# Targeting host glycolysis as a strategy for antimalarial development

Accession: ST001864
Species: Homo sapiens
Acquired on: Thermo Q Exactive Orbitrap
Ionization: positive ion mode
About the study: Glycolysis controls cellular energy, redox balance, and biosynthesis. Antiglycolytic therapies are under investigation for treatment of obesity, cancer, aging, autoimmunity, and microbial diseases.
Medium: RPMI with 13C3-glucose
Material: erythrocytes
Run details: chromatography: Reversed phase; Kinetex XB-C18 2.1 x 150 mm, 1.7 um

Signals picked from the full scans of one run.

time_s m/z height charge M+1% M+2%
50 184.961 4.6e4 - - -
50 115.070 4.5e4 - - -
51 124.087 5.8e4 - - -
51 100.080 6.2e4 - - -
51 131.123 5.9e4 - - -
51 128.971 4.4e4 - - -
52 193.144 5.6e4 - - -
52 247.191 5.2e4 - - -
54 207.986 2.4e5 - - -
54 203.007 1.8e5 - - -
54 182.033 1.7e5 - - -
54 152.983 1.5e5 - - -
55 161.015 3.1e5 - - -
55 184.970 2.2e5 - - -
55 246.955 1.3e5 - - -
55 202.980 8.3e4 - - -
55 94.975 3.6e5 - - -
55 132.999 3.3e5 - - -
55 102.971 2.9e5 - - -
55 221.942 2.2e5 - - -
55 251.829 2.1e5 - - -
55 223.939 2.1e5 - - -
55 145.035 1.6e5 - - -
55 231.211 1.6e5 - - -
55 88.991 1.5e5 - - -
55 203.077 1.1e5 - - -
55 120.981 1.1e5 - - -
55 252.884 1.0e5 - - -
55 227.945 1.0e5 - - -
56 71.531 3.1e5 - - -
56 156.014 2.4e5 - - -
56 89.524 2.2e5 - - -
56 252.163 1.9e5 - - -
56 146.996 1.8e5 - - -
56 85.089 1.4e5 - - -
56 244.958 1.4e5 - - -
56 191.044 1.3e5 - - -
56 170.855 1.2e5 - - -
56 208.955 1.2e5 - - -
56 68.983 1.2e5 - - -
